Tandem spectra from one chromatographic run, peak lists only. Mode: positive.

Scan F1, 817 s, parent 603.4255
ProductMz|I(rel)
239.106|20
395.317|14
439.350|23
483.359|999
484.343|261
485.349|35
499.387|34
500.333|14
523.315|215
524.347|36

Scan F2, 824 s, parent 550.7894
ProductMz|I(rel)
282.307|104
294.256|999
295.269|183
296.317|26
300.254|200
301.292|36
514.503|17
515.392|14
532.476|118
533.359|30

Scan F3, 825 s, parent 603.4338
ProductMz|I(rel)
295.261|56
329.182|33
423.251|31
483.361|999
484.324|185
499.361|52
523.341|178
524.280|57
561.051|54
585.215|36

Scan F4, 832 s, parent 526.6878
ProductMz|I(rel)
270.280|999
271.287|171
272.300|15
282.276|85
283.333|37
300.288|250
301.260|27
508.490|75
509.415|12
509.605|13

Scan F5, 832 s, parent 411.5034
ProductMz|I(rel)
231.110|271
251.122|173
269.141|448
271.133|184
285.150|839
287.120|999
323.204|197
341.212|289
353.261|400
393.323|415

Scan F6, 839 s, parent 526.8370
ProductMz|I(rel)
270.263|999
271.294|197
272.304|15
282.257|89
300.253|185
301.183|15
490.475|19
491.525|15
508.523|76
509.507|23

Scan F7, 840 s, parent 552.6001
ProductMz|I(rel)
270.292|17
282.324|58
296.280|999
297.279|220
298.279|20
300.294|198
301.196|35
516.514|20
534.414|65
535.529|17

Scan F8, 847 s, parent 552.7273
ProductMz|I(rel)
282.259|92
294.254|74
296.290|999
297.261|203
298.332|111
300.280|183
477.324|254
478.378|96
534.528|106
535.437|58

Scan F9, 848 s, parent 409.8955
ProductMz|I(rel)
190.041|393
217.091|146
251.149|153
269.147|276
283.161|559
284.138|165
285.136|999
339.230|153
391.220|342
393.277|223

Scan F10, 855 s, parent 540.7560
ProductMz|I(rel)
270.277|44
282.296|56
283.250|36
284.280|999
285.277|200
300.259|172
301.227|42
521.059|29
522.481|99
523.360|35

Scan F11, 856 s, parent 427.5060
ProductMz|I(rel)
256.147|143
281.126|183
292.954|124
302.110|183
381.294|999
382.149|282
382.325|248
394.257|234
408.349|378
409.306|380

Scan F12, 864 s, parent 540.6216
ProductMz|I(rel)
256.223|66
282.261|84
284.265|999
285.189|76
300.321|148
311.212|70
327.209|121
522.490|96
522.984|96
523.322|79

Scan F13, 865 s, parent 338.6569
ProductMz|I(rel)
109.145|65
123.136|67
135.144|105
149.166|119
163.166|94
268.234|68
303.303|874
304.310|260
321.297|999
322.282|225

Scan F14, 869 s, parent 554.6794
ProductMz|I(rel)
270.289|54
282.298|53
298.289|999
299.257|175
300.263|211
301.276|31
310.229|19
518.492|21
536.568|64
537.656|21

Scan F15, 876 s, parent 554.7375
ProductMz|I(rel)
270.268|85
282.309|90
297.301|55
298.322|999
299.365|213
300.282|209
301.333|106
415.400|87
536.408|71
538.488|44

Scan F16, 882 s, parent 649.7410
ProductMz|I(rel)
303.228|38
351.191|21
369.213|32
491.345|261
492.389|62
509.381|999
510.333|360
511.379|76
631.291|38
632.392|26

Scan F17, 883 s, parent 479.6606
ProductMz|I(rel)
197.079|999
238.116|152
239.110|181
326.159|142
355.277|166
394.334|174
449.213|140
451.196|235
460.322|443
461.250|385

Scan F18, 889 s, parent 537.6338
ProductMz|I(rel)
197.121|89
213.099|76
255.109|999
256.108|124
349.053|18
479.281|39
491.358|148
492.201|30
492.435|32
493.303|19

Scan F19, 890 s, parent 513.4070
ProductMz|I(rel)
255.130|280
283.215|270
309.179|253
323.250|999
327.037|805
328.022|265
367.307|241
459.460|235
477.284|249
495.276|243

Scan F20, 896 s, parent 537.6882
ProductMz|I(rel)
197.057|107
213.108|115
255.129|999
256.147|170
383.117|13
441.141|23
492.504|24
497.217|115
517.627|14
526.491|13

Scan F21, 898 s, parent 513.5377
ProductMz|I(rel)
262.161|146
323.317|999
327.149|154
399.367|97
429.087|82
458.382|80
478.170|95
495.300|180
496.295|234
505.114|110

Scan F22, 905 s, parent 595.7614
ProductMz|I(rel)
213.092|48
253.087|14
255.126|297
256.118|39
271.121|190
272.149|23
273.082|18
313.148|999
314.144|119
537.408|24

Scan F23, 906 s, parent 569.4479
ProductMz|I(rel)
255.105|383
256.098|49
271.110|195
313.163|999
314.124|140
371.204|138
378.304|63
429.368|48
510.304|37
553.218|41

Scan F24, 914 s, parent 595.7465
ProductMz|I(rel)
213.005|29
255.126|303
255.988|23
256.164|24
271.111|222
313.153|999
314.166|105
441.249|19
506.189|16
552.410|18

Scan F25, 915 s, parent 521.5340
ProductMz|I(rel)
239.114|283
273.116|66
416.992|152
419.290|109
457.178|92
461.301|999
462.408|218
463.190|118
503.166|93
506.492|114

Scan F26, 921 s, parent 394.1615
ProductMz|I(rel)
134.123|352
173.096|134
199.125|91
267.165|192
268.138|999
269.159|381
309.177|85
323.207|157
335.221|142
375.215|77

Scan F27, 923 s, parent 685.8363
ProductMz|I(rel)
345.116|380
355.085|488
361.022|398
387.053|604
405.303|504
411.366|462
515.289|370
604.302|999
644.460|419
667.214|373

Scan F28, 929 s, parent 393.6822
ProductMz|I(rel)
199.073|106
211.112|92
251.095|73
253.212|55
267.123|185
268.142|999
269.147|327
270.193|66
309.124|45
335.178|135

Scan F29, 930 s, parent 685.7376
ProductMz|I(rel)
271.116|591
403.709|736
459.273|574
513.416|999
547.421|825
566.647|926
599.274|687
638.710|674
640.279|925
651.926|711

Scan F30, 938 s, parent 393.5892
ProductMz|I(rel)
199.088|83
211.156|61
251.154|84
267.155|221
268.156|999
269.157|339
309.185|68
335.232|124
337.217|75
375.305|50

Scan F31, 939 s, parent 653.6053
ProductMz|I(rel)
271.110|121
313.154|347
314.137|46
317.152|82
329.151|188
330.163|53
371.213|999
372.193|173
373.214|63
512.398|38

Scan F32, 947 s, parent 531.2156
ProductMz|I(rel)
237.116|368
349.143|586
411.279|429
417.357|388
451.401|421
473.383|463
485.309|999
489.176|666
491.163|336
523.522|340

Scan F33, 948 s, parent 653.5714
ProductMz|I(rel)
313.173|442
317.253|298
329.160|422
371.231|999
373.192|212
469.807|132
503.334|155
512.454|212
617.279|151
634.110|149

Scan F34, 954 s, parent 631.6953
ProductMz|I(rel)
303.217|165
304.228|33
351.126|34
352.175|10
491.349|999
492.362|238
493.339|19
615.254|12

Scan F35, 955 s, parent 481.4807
ProductMz|I(rel)
283.137|16
325.229|141
326.156|15
341.149|15
355.171|999
356.171|262
357.211|22
453.259|37
463.277|23
465.118|13

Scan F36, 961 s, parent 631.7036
ProductMz|I(rel)
303.208|168
351.101|111
427.256|41
491.368|999
492.391|269
493.362|131
585.345|45
592.500|40
595.414|70
613.375|96

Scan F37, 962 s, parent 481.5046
ProductMz|I(rel)
239.129|104
283.101|329
325.189|265
326.171|65
355.203|999
356.106|177
463.241|64
463.475|99
464.337|69
465.218|144

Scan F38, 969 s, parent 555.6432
ProductMz|I(rel)
327.164|49
348.288|66
461.374|263
462.383|74
519.339|999
520.383|312
528.356|177
529.238|46
538.456|183
539.459|56

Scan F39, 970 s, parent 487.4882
ProductMz|I(rel)
165.084|54
213.178|59
305.122|190
389.210|48
429.320|77
445.250|999
446.226|132
446.835|76
447.058|63
476.803|49

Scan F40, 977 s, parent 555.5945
ProductMz|I(rel)
323.288|88
348.141|87
349.356|63
371.203|124
461.345|333
519.374|999
520.297|209
521.305|108
528.238|94
538.286|122

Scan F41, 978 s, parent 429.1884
ProductMz|I(rel)
244.178|559
260.272|433
261.101|619
300.093|461
310.333|406
311.291|341
387.102|999
392.267|589
412.283|397
427.430|561

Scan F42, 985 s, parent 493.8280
ProductMz|I(rel)
243.157|51
244.146|25
261.070|29
269.054|125
381.262|999
382.278|249
383.227|49
475.294|41
476.445|29
481.711|50

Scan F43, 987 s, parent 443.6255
ProductMz|I(rel)
261.139|999
262.124|450
271.098|451
316.146|812
317.058|576
403.145|472
410.303|303
423.960|294
427.204|677
429.116|305

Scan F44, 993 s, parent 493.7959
ProductMz|I(rel)
239.053|210
381.175|999
382.291|289
405.140|196
412.367|245
413.335|177
447.181|359
475.093|204
475.330|247
476.407|213

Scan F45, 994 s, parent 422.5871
ProductMz|I(rel)
134.101|475
135.143|78
148.072|73
195.048|97
296.235|155
322.259|53
336.235|999
337.226|289
350.276|111
351.244|68

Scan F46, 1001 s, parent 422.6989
ProductMz|I(rel)
134.094|392
135.099|42
148.075|137
296.202|60
322.221|69
336.268|999
337.246|348
350.187|81
351.280|73
377.076|45

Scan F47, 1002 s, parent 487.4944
ProductMz|I(rel)
208.991|46
239.092|36
305.067|169
315.039|38
441.162|81
445.233|999
446.266|179
447.185|36
469.251|71
471.243|55

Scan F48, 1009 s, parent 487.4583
ProductMz|I(rel)
303.075|74
305.130|90
367.366|53
407.303|57
432.264|62
441.269|165
445.214|999
446.286|264
447.324|54
467.153|68

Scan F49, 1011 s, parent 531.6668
ProductMz|I(rel)
191.084|182
259.084|154
349.072|999
350.104|214
418.272|188
464.835|188
467.116|209
485.197|549
489.265|751
490.244|397

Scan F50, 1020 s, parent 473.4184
ProductMz|I(rel)
305.086|334
345.178|245
361.139|212
394.294|249
417.158|290
422.460|170
427.191|199
431.226|999
433.235|168
437.710|353

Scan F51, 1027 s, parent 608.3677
ProductMz|I(rel)
272.803|119
352.089|135
354.922|386
403.200|210
462.334|180
467.244|999
467.461|299
468.367|298
551.245|197
591.325|287

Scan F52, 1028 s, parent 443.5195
ProductMz|I(rel)
261.069|999
272.272|451
327.169|764
334.959|333
399.197|413
400.327|351
410.302|355
415.260|361
425.082|383
428.421|372

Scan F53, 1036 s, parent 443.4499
ProductMz|I(rel)
175.053|223
244.022|191
261.118|999
271.267|422
302.087|443
316.116|524
357.225|249
371.337|211
400.803|268
425.133|569

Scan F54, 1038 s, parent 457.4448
ProductMz|I(rel)
234.147|506
274.022|446
283.213|523
329.155|724
337.162|334
339.317|540
398.837|323
401.335|330
417.139|999
441.171|850

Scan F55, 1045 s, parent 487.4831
ProductMz|I(rel)
190.116|59
305.135|180
330.366|73
415.151|49
428.974|59
445.277|999
446.266|257
447.155|68
471.268|48
477.319|56

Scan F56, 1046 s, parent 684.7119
ProductMz|I(rel)
268.944|100
355.043|231
358.906|47
361.229|50
362.942|39
374.836|43
427.134|39
429.037|999
430.038|310
430.974|104

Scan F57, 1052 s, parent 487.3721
ProductMz|I(rel)
305.145|230
315.146|128
344.812|61
345.679|81
371.132|70
429.284|80
441.154|80
445.199|999
446.244|176
477.741|61

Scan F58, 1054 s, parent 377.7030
ProductMz|I(rel)
191.240|186
194.980|208
237.129|273
251.146|357
283.255|327
293.133|999
297.235|248
331.121|203
336.105|276
375.022|192

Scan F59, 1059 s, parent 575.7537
ProductMz|I(rel)
262.178|521
266.139|430
313.147|488
319.269|423
326.123|999
393.160|644
428.242|497
501.285|477
530.325|562
533.262|608

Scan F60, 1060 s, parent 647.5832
ProductMz|I(rel)
235.017|130
291.054|192
329.057|194
347.137|222
385.198|485
441.283|999
442.202|378
535.208|107
591.325|586
592.368|200

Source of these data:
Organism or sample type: Fungi
MS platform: amaZon X
Study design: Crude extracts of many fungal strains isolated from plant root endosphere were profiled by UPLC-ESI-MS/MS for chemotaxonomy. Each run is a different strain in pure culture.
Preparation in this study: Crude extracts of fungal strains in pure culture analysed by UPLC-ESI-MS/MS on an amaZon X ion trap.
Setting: root endosphere isolate
Method: UPLC-ESI-MS/MS, amaZon X
Material: crude extract of pure fungal culture
Title: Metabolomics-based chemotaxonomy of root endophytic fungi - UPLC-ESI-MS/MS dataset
